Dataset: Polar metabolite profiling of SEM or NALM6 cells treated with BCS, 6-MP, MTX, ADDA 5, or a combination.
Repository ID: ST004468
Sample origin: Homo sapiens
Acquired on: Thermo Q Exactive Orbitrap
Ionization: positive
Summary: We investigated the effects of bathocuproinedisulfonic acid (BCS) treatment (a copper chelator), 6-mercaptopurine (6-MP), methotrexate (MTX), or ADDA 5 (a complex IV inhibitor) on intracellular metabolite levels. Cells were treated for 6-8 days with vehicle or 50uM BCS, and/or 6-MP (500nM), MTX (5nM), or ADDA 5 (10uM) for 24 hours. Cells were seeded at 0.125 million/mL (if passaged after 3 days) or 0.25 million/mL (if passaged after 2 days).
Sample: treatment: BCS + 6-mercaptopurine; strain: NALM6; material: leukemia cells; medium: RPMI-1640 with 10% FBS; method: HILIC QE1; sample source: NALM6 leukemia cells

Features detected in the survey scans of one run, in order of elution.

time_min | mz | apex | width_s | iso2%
5.97 | 238.082 | 3.8e5 | 22 | -
5.97 | 255.061 | 3.8e5 | 24 | -
5.97 | 328.102 | 3.7e5 | 8 | -
5.97 | 357.140 | 3.6e5 | 22 | -
5.97 | 297.069 | 3.6e5 | 21 | -
5.97 | 269.112 | 3.5e5 | 26 | -
5.97 | 388.134 | 3.2e5 | 26 | -
5.97 | 360.139 | 3.0e5 | 19 | -
5.97 | 540.090 | 2.9e5 | 10 | -
5.97 | 297.108 | 2.8e5 | 22 | -
5.97 | 400.080 | 2.8e5 | 11 | -
5.97 | 399.103 | 2.8e5 | 16 | -
5.97 | 378.103 | 2.8e5 | 26 | -
5.97 | 401.082 | 2.8e5 | 6 | -
5.97 | 157.097 | 2.7e5 | 56 | -
5.97 | 323.087 | 2.6e5 | 10 | -
5.97 | 117.067 | 2.5e5 | 24 | -
5.97 | 121.081 | 2.5e5 | 29 | -
5.97 | 396.085 | 2.5e5 | 18 | -
5.97 | 437.077 | 2.2e5 | 5 | -
5.97 | 289.054 | 2.1e5 | 45 | -
5.97 | 456.054 | 2.1e5 | 5 | -
5.97 | 120.059 | 2.0e5 | 8 | -
5.97 | 246.097 | 2.0e5 | 110 | -
5.97 | 296.123 | 1.7e5 | 16 | -
6.00 | 306.081 | 9.4e5 | 18 | -
6.00 | 211.071 | 9.2e5 | 18 | -
6.00 | 344.108 | 8.7e5 | 11 | -
6.00 | 258.060 | 8.5e5 | 32 | -
6.00 | 206.102 | 8.4e5 | 18 | -
6.00 | 156.065 | 6.6e5 | 54 | -
6.00 | 169.060 | 5.6e5 | 21 | -
6.00 | 404.129 | 5.5e5 | 21 | -
6.00 | 371.108 | 5.1e5 | 18 | -
6.00 | 403.079 | 5.1e5 | 14 | -
6.00 | 341.097 | 4.9e5 | 22 | -
6.00 | 128.034 | 4.7e5 | 21 | -
6.00 | 315.118 | 4.6e5 | 11 | -
6.00 | 385.087 | 4.4e5 | 21 | -
6.00 | 375.103 | 4.3e5 | 18 | -
6.00 | 120.069 | 4.2e5 | 22 | -
6.00 | 395.129 | 4.1e5 | 21 | -
6.00 | 356.108 | 4.0e5 | 24 | -
6.00 | 75.075 | 3.7e5 | 29 | -
6.00 | 389.119 | 3.5e5 | 26 | -
6.00 | 279.058 | 3.3e5 | 18 | -
6.00 | 425.140 | 3.3e5 | 11 | -
6.00 | 372.139 | 3.2e5 | 19 | -
6.00 | 301.102 | 3.1e5 | 54 | -
6.00 | 181.060 | 3.1e5 | 22 | -
6.00 | 244.093 | 2.9e5 | 16 | -
6.00 | 228.097 | 2.8e5 | 13 | -
6.00 | 445.108 | 2.7e5 | 21 | -
6.00 | 557.118 | 2.6e5 | 11 | -
6.00 | 283.092 | 2.3e5 | 18 | -
6.00 | 268.092 | 2.3e5 | 18 | -
6.00 | 272.076 | 2.3e5 | 32 | -
6.00 | 241.117 | 2.2e5 | 29 | -
6.00 | 398.118 | 2.2e5 | 11 | -
6.00 | 440.081 | 2.2e5 | 10 | -
6.00 | 370.124 | 2.1e5 | 19 | -
6.00 | 314.097 | 2.0e5 | 32 | -
6.00 | 151.050 | 1.9e5 | 14 | -
6.00 | 120.100 | 1.9e5 | 10 | -
6.00 | 243.061 | 1.5e5 | 10 | -
6.02 | 85.028 | 6.4e5 | 24 | -
6.02 | 228.061 | 4.9e5 | 18 | -
6.02 | 438.124 | 4.1e5 | 11 | -
6.02 | 146.081 | 3.6e5 | 19 | -
6.02 | 539.007 | 3.5e5 | 14 | -
6.02 | 288.119 | 2.5e5 | 34 | -
6.02 | 72.044 | 1.8e5 | 30 | -
6.02 | 179.063 | 1.7e5 | 155 | -
6.02 | 138.076 | 1.7e5 | 16 | -
6.02 | 402.114 | 1.6e5 | 13 | -
6.05 | 124.083 | 9.5e5 | 24 | -
6.05 | 120.061 | 6.6e5 | 13 | -
6.05 | 229.154 | 4.4e5 | 26 | -
6.05 | 640.035 | 3.3e5 | 11 | -
6.05 | 179.081 | 3.2e5 | 32 | -
6.05 | 124.123 | 3.1e5 | 13 | -
6.05 | 512.096 | 2.9e5 | 16 | -
6.05 | 373.124 | 2.7e5 | 24 | -
6.08 | 414.096 | 4.0e5 | 16 | -
6.08 | 121.062 | 4.0e5 | 19 | -
6.08 | 116.066 | 3.7e5 | 21 | -
6.08 | 228.086 | 3.5e5 | 37 | -
6.08 | 120.071 | 3.0e5 | 16 | -
6.08 | 113.034 | 2.7e5 | 26 | -
6.08 | 414.113 | 2.2e5 | 13 | -
6.08 | 168.042 | 1.5e5 | 10 | -
6.10 | 124.093 | 5.8e5 | 16 | -
6.13 | 215.055 | 9.7e5 | 30 | -
6.13 | 302.098 | 5.8e5 | 21 | -
6.13 | 319.065 | 5.7e5 | 19 | -
6.13 | 201.050 | 4.8e5 | 21 | -
6.13 | 285.071 | 4.6e5 | 35 | -
6.13 | 212.055 | 4.0e5 | 21 | -
6.13 | 113.071 | 4.0e5 | 54 | -
6.13 | 317.048 | 3.8e5 | 22 | -
6.13 | 150.102 | 2.7e5 | 29 | -
6.13 | 542.107 | 2.6e5 | 8 | -
6.13 | 311.087 | 2.6e5 | 22 | -
6.13 | 172.152 | 2.6e5 | 149 | -
6.13 | 346.124 | 2.5e5 | 21 | -
6.13 | 197.055 | 2.4e5 | 32 | -
6.13 | 155.034 | 2.4e5 | 11 | -
6.13 | 561.101 | 2.3e5 | 11 | -
6.13 | 255.097 | 2.2e5 | 26 | -
6.13 | 318.129 | 2.2e5 | 10 | -
6.13 | 322.103 | 2.1e5 | 40 | -
6.13 | 339.081 | 2.0e5 | 14 | -
6.13 | 345.129 | 1.9e5 | 34 | -
6.13 | 431.075 | 1.9e5 | 21 | -
6.16 | 142.050 | 9.6e5 | 53 | -
6.16 | 188.101 | 9.0e5 | 13 | -
6.16 | 123.044 | 8.7e5 | 13 | -
6.16 | 174.076 | 8.6e5 | 50 | -
6.16 | 393.038 | 6.0e5 | 16 | -
6.16 | 256.106 | 6.0e5 | 14 | -
6.16 | 148.087 | 5.3e5 | 18 | -
6.16 | 119.049 | 5.1e5 | 16 | -
6.16 | 405.113 | 5.1e5 | 21 | -
6.16 | 156.074 | 4.8e5 | 13 | -
6.16 | 256.103 | 4.8e5 | 14 | -
6.16 | 241.081 | 4.8e5 | 62 | -
6.16 | 438.059 | 4.8e5 | 21 | -
6.16 | 321.129 | 4.6e5 | 19 | -
6.16 | 159.157 | 4.5e5 | 72 | -
6.16 | 121.076 | 4.1e5 | 22 | -
6.16 | 177.066 | 3.7e5 | 24 | -
6.16 | 379.107 | 3.3e5 | 24 | -
6.16 | 690.014 | 3.0e5 | 14 | -
6.16 | 151.086 | 2.8e5 | 22 | -
6.16 | 360.092 | 2.5e5 | 34 | -
6.16 | 118.065 | 2.4e5 | 22 | -
6.16 | 455.087 | 2.3e5 | 16 | -
6.16 | 304.102 | 2.2e5 | 56 | -
6.16 | 344.097 | 2.2e5 | 11 | -
6.16 | 128.070 | 2.1e5 | 58 | -
6.16 | 325.102 | 2.1e5 | 26 | -
6.16 | 285.108 | 2.0e5 | 30 | -
6.16 | 352.113 | 1.8e5 | 18 | -
6.16 | 206.066 | 1.8e5 | 14 | -
6.18 | 257.089 | 8.8e5 | 19 | -
6.18 | 285.058 | 7.2e5 | 18 | -
6.18 | 143.081 | 7.1e5 | 14 | -
6.18 | 173.092 | 6.3e5 | 21 | -
6.18 | 144.982 | 6.0e5 | 29 | -
6.18 | 130.067 | 5.9e5 | 11 | -
6.18 | 202.118 | 5.7e5 | 54 | -
6.18 | 147.044 | 5.5e5 | 13 | -
6.18 | 176.091 | 5.4e5 | 30 | -
6.18 | 316.065 | 5.1e5 | 18 | -
6.18 | 296.097 | 4.4e5 | 16 | -
6.18 | 319.113 | 3.8e5 | 24 | -
6.18 | 215.102 | 3.6e5 | 30 | -
6.18 | 362.108 | 3.6e5 | 21 | -
6.18 | 310.111 | 3.5e5 | 85 | -
6.18 | 296.085 | 3.4e5 | 16 | -
6.18 | 182.092 | 3.4e5 | 22 | -
6.18 | 180.065 | 3.2e5 | 54 | -
6.18 | 116.075 | 3.1e5 | 11 | -
6.18 | 246.060 | 3.0e5 | 32 | -
6.18 | 161.092 | 3.0e5 | 29 | -
6.18 | 142.095 | 2.9e5 | 13 | -
6.18 | 273.107 | 2.9e5 | 34 | -
6.18 | 461.358 | 2.8e5 | 50 | -
6.18 | 95.060 | 2.6e5 | 24 | -
6.18 | 461.206 | 2.5e5 | 61 | -
6.18 | 251.185 | 2.3e5 | 53 | -
6.18 | 203.062 | 2.1e5 | 14 | -
6.18 | 335.108 | 1.8e5 | 34 | -
6.21 | 208.045 | 8.0e5 | 43 | -
6.21 | 175.071 | 6.6e5 | 22 | -
6.21 | 221.113 | 5.3e5 | 21 | -
6.21 | 227.055 | 4.9e5 | 21 | -
6.21 | 168.065 | 4.8e5 | 38 | -
6.21 | 291.118 | 4.7e5 | 42 | -
6.21 | 198.076 | 4.5e5 | 50 | -
6.21 | 261.060 | 4.4e5 | 21 | -
6.21 | 197.044 | 4.1e5 | 22 | -
6.21 | 127.076 | 3.9e5 | 13 | -
6.21 | 455.072 | 3.2e5 | 27 | -
6.21 | 126.055 | 3.1e5 | 54 | -
6.21 | 397.069 | 3.0e5 | 26 | -
6.21 | 223.071 | 2.9e5 | 40 | -
6.21 | 279.071 | 2.7e5 | 22 | -
6.21 | 448.119 | 2.6e5 | 10 | -
6.21 | 342.129 | 2.5e5 | 59 | -
6.21 | 118.050 | 2.5e5 | 22 | -
6.21 | 170.044 | 2.4e5 | 43 | -
6.21 | 390.120 | 2.2e5 | 11 | -
6.21 | 209.044 | 2.1e5 | 14 | -
6.21 | 113.023 | 2.0e5 | 8 | -
6.21 | 255.108 | 2.0e5 | 21 | -
6.24 | 525.145 | 4.6e5 | 22 | -
6.24 | 318.118 | 3.4e5 | 22 | -
6.24 | 246.097 | 3.2e5 | 19 | -
6.24 | 307.065 | 2.6e5 | 26 | -
6.24 | 146.980 | 2.4e5 | 42 | -
6.24 | 185.044 | 2.0e5 | 54 | -
6.24 | 143.034 | 1.9e5 | 19 | -
6.24 | 348.103 | 1.6e5 | 11 | -
6.26 | 164.082 | 1.6e5 | 29 | -
6.32 | 82.052 | 5.5e5 | 6 | -
6.32 | 138.066 | 4.1e5 | 24 | -
6.32 | 155.092 | 3.8e5 | 16 | -
6.32 | 286.055 | 2.7e5 | 37 | -
6.32 | 99.055 | 2.7e5 | 38 | -
6.32 | 166.108 | 2.2e5 | 13 | -
6.34 | 153.066 | 7.9e5 | 26 | -
6.34 | 233.113 | 2.6e5 | 48 | -
6.34 | 308.087 | 1.7e5 | 6 | -
6.37 | 149.026 | 9.5e5 | 14 | -
6.37 | 228.195 | 9.3e5 | 77 | -
6.37 | 150.076 | 7.5e5 | 26 | -
6.37 | 786.600 | 6.1e5 | 34 | -
6.37 | 333.129 | 4.8e5 | 42 | -
6.37 | 147.028 | 4.2e5 | 38 | -
6.37 | 367.017 | 4.1e5 | 13 | -
6.37 | 348.092 | 4.0e5 | 19 | -
6.37 | 810.600 | 3.8e5 | 32 | -
6.37 | 160.060 | 3.8e5 | 53 | -
6.37 | 254.107 | 3.3e5 | 34 | -
6.37 | 406.097 | 2.7e5 | 21 | -
6.37 | 288.071 | 2.6e5 | 74 | -
6.37 | 390.102 | 2.4e5 | 58 | -
6.37 | 413.064 | 2.4e5 | 18 | -
6.37 | 124.050 | 2.3e5 | 48 | -
6.37 | 732.552 | 2.1e5 | 38 | -
6.37 | 313.066 | 1.8e5 | 14 | -
6.37 | 267.083 | 1.8e5 | 66 | -
6.37 | 364.123 | 1.6e5 | 10 | -
6.37 | 190.049 | 1.5e5 | 24 | -
6.40 | 761.587 | 7.3e5 | 34 | -
6.40 | 256.045 | 6.9e5 | 29 | -
6.40 | 376.134 | 6.9e5 | 51 | -
6.40 | 292.113 | 6.8e5 | 32 | -
6.40 | 518.256 | 6.2e5 | 30 | -
6.40 | 236.014 | 5.0e5 | 24 | -
6.40 | 438.220 | 4.7e5 | 34 | -
6.40 | 721.506 | 4.5e5 | 32 | -
6.40 | 312.114 | 4.4e5 | 78 | -
6.40 | 444.379 | 4.0e5 | 54 | -
6.40 | 396.199 | 3.8e5 | 18 | -
6.40 | 346.087 | 3.6e5 | 18 | -
6.40 | 195.122 | 3.2e5 | 59 | -
6.40 | 344.058 | 3.0e5 | 38 | -
6.40 | 154.043 | 2.9e5 | 14 | -
6.40 | 196.108 | 2.9e5 | 40 | -
6.40 | 294.115 | 2.8e5 | 56 | -
6.40 | 328.111 | 2.4e5 | 54 | -
6.40 | 370.167 | 2.4e5 | 34 | -
6.40 | 288.082 | 1.8e5 | 8 | -
6.40 | 338.157 | 1.6e5 | 51 | -
6.40 | 246.108 | 1.5e5 | 19 | -
6.40 | 330.081 | 1.5e5 | 8 | -
6.40 | 522.251 | 1.5e5 | 8 | -
6.42 | 168.076 | 8.1e5 | 42 | -
6.42 | 417.113 | 4.4e5 | 32 | -
6.42 | 444.124 | 2.3e5 | 45 | -
6.42 | 410.374 | 1.8e5 | 51 | -
6.42 | 399.103 | 1.6e5 | 10 | -
6.45 | 190.034 | 7.3e5 | 45 | -
6.45 | 169.049 | 1.5e5 | 16 | -
6.48 | 379.087 | 2.4e5 | 21 | -
6.50 | 124.082 | 6.8e5 | 22 | -
6.50 | 109.039 | 4.4e5 | 24 | -
6.50 | 203.056 | 4.0e5 | 21 | -
6.50 | 279.090 | 3.6e5 | 35 | -
6.50 | 386.162 | 2.6e5 | 107 | -
6.50 | 428.384 | 2.1e5 | 14 | -
6.50 | 283.078 | 2.0e5 | 19 | -
6.50 | 298.053 | 1.9e5 | 11 | -
6.50 | 503.230 | 1.5e5 | 19 | -
6.53 | 144.065 | 8.0e5 | 45 | -
6.53 | 318.080 | 4.1e5 | 29 | -
6.53 | 140.034 | 3.3e5 | 32 | -
6.53 | 186.039 | 3.1e5 | 24 | -
6.53 | 216.050 | 2.8e5 | 24 | -
6.53 | 199.107 | 1.9e5 | 21 | -
6.53 | 243.047 | 1.7e5 | 14 | -
6.56 | 204.063 | 3.3e5 | 16 | -
6.56 | 203.076 | 2.4e5 | 11 | -
6.56 | 279.058 | 1.9e5 | 11 | -
6.56 | 324.092 | 1.4e5 | 10 | -
6.58 | 269.039 | 9.4e5 | 16 | -
6.58 | 149.034 | 4.3e5 | 19 | -
6.58 | 163.071 | 2.6e5 | 19 | -
6.58 | 173.021 | 2.5e5 | 11 | -
6.58 | 209.059 | 2.2e5 | 14 | -
6.58 | 445.977 | 1.8e5 | 72 | -
6.58 | 137.082 | 1.2e5 | 13 | -
6.61 | 205.070 | 4.4e5 | 21 | -
6.61 | 325.007 | 3.0e5 | 18 | -
6.61 | 332.075 | 3.0e5 | 18 | -
6.61 | 418.145 | 2.5e5 | 64 | -
6.61 | 320.008 | 1.7e5 | 10 | -
6.61 | 140.070 | 1.7e5 | 13 | -
6.61 | 229.199 | 1.4e5 | 19 | -
6.66 | 75.055 | 7.1e5 | 74 | -
6.66 | 89.034 | 5.1e5 | 14 | -
6.66 | 104.070 | 4.9e5 | 50 | -
6.66 | 223.100 | 1.7e5 | 37 | -
6.66 | 244.093 | 1.6e5 | 22 | -
6.69 | 150.066 | 8.1e5 | 14 | -
6.69 | 123.055 | 7.6e5 | 32 | -
6.69 | 226.180 | 7.2e5 | 75 | -
6.69 | 146.044 | 4.6e5 | 30 | -
6.69 | 203.074 | 4.2e5 | 27 | -
6.69 | 242.066 | 4.0e5 | 35 | -
6.69 | 368.108 | 3.9e5 | 22 | -
6.69 | 225.086 | 3.6e5 | 53 | -
6.69 | 420.331 | 3.5e5 | 54 | -
6.69 | 218.065 | 3.0e5 | 69 | -
6.69 | 304.113 | 2.9e5 | 53 | -
6.69 | 318.092 | 2.8e5 | 18 | -
6.69 | 407.021 | 2.4e5 | 27 | -
6.69 | 424.108 | 2.1e5 | 14 | -
6.69 | 522.251 | 2.0e5 | 21 | -
6.69 | 360.140 | 2.0e5 | 26 | -
6.69 | 525.146 | 1.8e5 | 16 | -
6.72 | 430.108 | 9.6e5 | 24 | -
6.72 | 260.076 | 9.0e5 | 35 | -
6.72 | 164.055 | 9.0e5 | 34 | -
6.72 | 190.071 | 9.0e5 | 13 | -
6.72 | 266.087 | 8.8e5 | 58 | -
6.72 | 112.039 | 8.6e5 | 85 | -
6.72 | 252.107 | 8.5e5 | 34 | -
6.72 | 171.112 | 7.7e5 | 71 | -
6.72 | 321.092 | 7.7e5 | 53 | -
6.72 | 313.102 | 7.3e5 | 56 | -
6.72 | 127.050 | 7.1e5 | 21 | -
6.72 | 305.097 | 6.2e5 | 24 | -
6.72 | 788.615 | 6.1e5 | 32 | -
6.72 | 213.015 | 5.9e5 | 11 | -
6.72 | 264.071 | 5.9e5 | 48 | -
6.72 | 315.081 | 5.8e5 | 32 | -
6.72 | 273.071 | 5.8e5 | 30 | -
6.72 | 353.043 | 5.5e5 | 11 | -
6.72 | 380.167 | 5.1e5 | 64 | -
6.72 | 326.088 | 4.8e5 | 14 | -
6.72 | 395.054 | 4.7e5 | 14 | -
6.72 | 298.093 | 4.5e5 | 11 | -
6.72 | 164.994 | 4.4e5 | 10 | -
6.72 | 426.096 | 4.2e5 | 16 | -
6.72 | 171.040 | 3.8e5 | 54 | -
6.72 | 290.086 | 3.8e5 | 69 | -
6.72 | 236.076 | 3.7e5 | 21 | -
6.72 | 333.092 | 3.5e5 | 32 | -
6.72 | 244.081 | 3.5e5 | 22 | -
6.72 | 349.087 | 3.4e5 | 35 | -
6.72 | 279.118 | 3.2e5 | 30 | -
6.72 | 320.097 | 3.2e5 | 32 | -
6.72 | 280.102 | 3.1e5 | 43 | -
6.72 | 332.060 | 3.0e5 | 29 | -
6.72 | 305.001 | 3.0e5 | 18 | -
6.72 | 337.030 | 2.5e5 | 34 | -
6.72 | 762.592 | 2.3e5 | 45 | -
6.72 | 344.097 | 2.3e5 | 24 | -
6.72 | 197.092 | 2.2e5 | 22 | -
6.72 | 264.107 | 2.1e5 | 18 | -
6.72 | 283.078 | 2.1e5 | 30 | -
6.72 | 157.032 | 2.1e5 | 13 | -
6.72 | 332.108 | 1.9e5 | 24 | -
6.72 | 350.156 | 1.9e5 | 59 | -
6.72 | 352.320 | 1.9e5 | 26 | -
6.72 | 240.097 | 1.8e5 | 10 | -
6.72 | 372.140 | 1.8e5 | 27 | -
6.72 | 168.011 | 1.8e5 | 38 | -
6.72 | 537.191 | 1.8e5 | 13 | -
6.72 | 407.129 | 1.8e5 | 48 | -
6.72 | 285.107 | 1.7e5 | 18 | -
6.72 | 303.049 | 1.7e5 | 10 | -
6.72 | 150.055 | 1.6e5 | 40 | -
6.72 | 228.097 | 1.6e5 | 61 | -
6.72 | 177.087 | 1.5e5 | 13 | -
6.72 | 124.039 | 1.5e5 | 11 | -
6.72 | 385.070 | 1.4e5 | 16 | -
6.74 | 410.082 | 8.9e5 | 16 | -
6.74 | 277.102 | 7.6e5 | 72 | -
6.74 | 122.081 | 7.2e5 | 14 | -
6.74 | 463.119 | 7.0e5 | 13 | -
6.74 | 235.092 | 6.1e5 | 21 | -
6.74 | 269.076 | 5.2e5 | 14 | -
6.74 | 306.129 | 5.0e5 | 21 | -
6.74 | 281.139 | 4.9e5 | 64 | -
6.74 | 295.113 | 4.8e5 | 42 | -
6.74 | 374.119 | 4.7e5 | 19 | -
6.74 | 292.066 | 3.7e5 | 19 | -
6.74 | 358.367 | 3.5e5 | 74 | -
6.74 | 244.190 | 3.2e5 | 74 | -
6.74 | 334.113 | 3.0e5 | 26 | -
6.74 | 305.134 | 2.9e5 | 21 | -
6.74 | 158.044 | 2.8e5 | 87 | -
6.74 | 513.146 | 2.8e5 | 24 | -
6.74 | 734.567 | 2.8e5 | 48 | -
6.74 | 787.603 | 2.7e5 | 45 | -
6.74 | 129.066 | 2.7e5 | 42 | -
